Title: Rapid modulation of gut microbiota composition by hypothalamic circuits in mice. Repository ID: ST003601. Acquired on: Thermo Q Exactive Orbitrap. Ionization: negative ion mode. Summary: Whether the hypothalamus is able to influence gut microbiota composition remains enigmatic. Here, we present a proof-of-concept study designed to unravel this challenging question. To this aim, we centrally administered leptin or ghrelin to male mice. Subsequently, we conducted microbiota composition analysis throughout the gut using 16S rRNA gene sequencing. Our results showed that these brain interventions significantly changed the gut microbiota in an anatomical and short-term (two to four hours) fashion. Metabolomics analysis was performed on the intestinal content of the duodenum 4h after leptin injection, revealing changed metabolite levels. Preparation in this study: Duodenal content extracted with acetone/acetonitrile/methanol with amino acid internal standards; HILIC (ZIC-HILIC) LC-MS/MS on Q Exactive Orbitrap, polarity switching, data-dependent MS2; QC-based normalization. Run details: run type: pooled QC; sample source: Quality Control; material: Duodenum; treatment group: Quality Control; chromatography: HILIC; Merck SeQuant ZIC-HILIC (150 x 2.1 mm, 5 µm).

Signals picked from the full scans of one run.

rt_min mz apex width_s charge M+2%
15.22 91.0224 6.4e4 55 - -
15.22 243.0234 5.6e4 19 - -
15.22 175.9821 2.7e4 16 - -
15.27 124.0208 4.8e4 29 - -
15.27 286.1882 4.8e4 29 - -
15.27 145.9509 2.7e4 26 - -
15.27 171.0786 2.2e4 29 - -
15.33 157.9772 2.1e5 78 - -
15.33 254.0154 5.0e4 120 - -
15.33 182.9231 3.0e4 26 - -
15.38 63.9926 9.4e4 58 - -
15.38 132.9555 5.7e4 58 - -
15.38 326.9035 5.4e4 62 - -
15.38 232.9446 4.6e4 52 - -
15.38 160.8979 3.9e4 26 - -
15.43 90.9815 4.0e5 23 - -
15.43 136.8644 1.9e5 155 - -
15.43 142.0520 1.0e5 36 - -
15.43 182.9807 8.3e4 23 - -
15.43 201.1252 7.1e4 26 - -
15.43 98.0256 5.0e4 74 - -
15.43 134.0505 5.0e4 61 - -
15.43 127.9405 4.1e4 71 - -
15.43 666.1631 3.0e4 107 - -
15.54 258.1819 1.2e5 16 - -
15.54 143.8662 3.9e4 39 - -
15.54 166.8340 3.6e4 29 - -
15.54 183.0558 2.9e4 52 - -
15.59 91.0276 3.7e5 23 - -
15.59 148.9712 9.2e4 49 - -
15.59 208.9740 4.1e4 77 - -
15.59 180.0675 3.3e4 39 - -
15.65 143.0361 5.1e4 84 - -
15.70 90.9805 4.0e5 13 - -
15.70 160.9771 1.3e5 45 - -
15.70 185.8665 1.1e5 52 - -
15.70 130.9848 9.3e4 36 - -
15.70 207.9191 8.9e4 58 - -
15.70 141.8690 6.7e4 19 - -
15.70 180.9006 6.7e4 45 - -
15.70 294.9535 6.5e4 36 - -
15.70 243.8992 5.7e4 32 - -
15.70 104.9550 5.6e4 52 - -
15.70 84.9436 5.3e4 91 - -
15.70 113.0564 4.9e4 87 - -
15.70 147.0310 4.3e4 77 - -
15.70 117.9299 3.3e4 23 - -
15.70 327.0945 2.5e4 39 - -
15.76 164.8371 2.6e5 52 - -
15.76 226.9664 1.9e5 39 - -
15.76 191.8560 1.7e5 52 - -
15.76 175.9696 1.4e5 39 - -
15.76 241.8991 1.3e5 62 - -
15.76 248.9603 9.9e4 52 - -
15.76 161.8768 8.2e4 62 - -
15.76 170.8718 8.2e4 49 - -
15.76 115.0413 5.9e4 171 - -
15.76 158.8477 5.6e4 48 - -
15.76 192.9596 5.0e4 45 - -
15.76 275.9055 3.2e4 45 - -
15.76 170.9453 2.5e4 29 - -
15.81 91.0279 4.6e5 36 - -
15.81 228.9992 1.6e5 45 - -
15.81 148.0449 1.1e5 45 - -
15.81 130.0884 8.3e4 13 - -
15.81 114.9910 4.4e4 13 - -
15.81 126.8822 3.9e4 13 - -
15.81 228.9643 3.2e4 45 - -
15.86 68.9958 4.0e5 13 - -
15.86 197.9638 1.5e5 58 - -
15.86 157.0128 1.3e5 58 - -
15.86 243.9563 7.8e4 52 - -
15.86 90.9865 7.4e4 49 - -
15.86 209.9495 7.1e4 29 - -
15.86 209.0672 6.3e4 36 - -
15.86 253.1304 5.4e4 13 - -
15.86 208.9616 5.4e4 32 - -
15.86 90.9114 3.7e4 52 - -
15.86 224.0417 3.4e4 42 - -
15.86 158.0833 3.2e4 71 - -
15.86 174.0998 3.0e4 29 - -
15.86 151.0623 3.0e4 23 - -
15.86 177.9670 2.6e4 26 - -
15.92 159.8797 1.2e5 58 - -
15.92 258.9155 1.0e5 74 - -
15.92 186.8983 4.6e4 23 - -
15.92 172.8688 4.5e4 32 - -
15.97 216.8773 1.7e5 62 - -
15.97 148.9508 5.4e4 61 - -
15.97 224.9090 5.0e4 36 - -
15.97 199.8875 3.6e4 16 - -
16.03 182.9977 1.2e5 68 - -
16.03 258.1819 1.1e5 13 - -
16.03 107.9950 8.5e4 74 - -
16.03 210.9321 8.2e4 52 - -
16.03 146.9734 5.6e4 32 - -
16.03 265.9504 5.0e4 52 - -
16.03 153.0317 2.6e4 26 - -
16.08 91.0146 1.8e5 29 - -
16.08 187.1094 5.1e4 107 - -
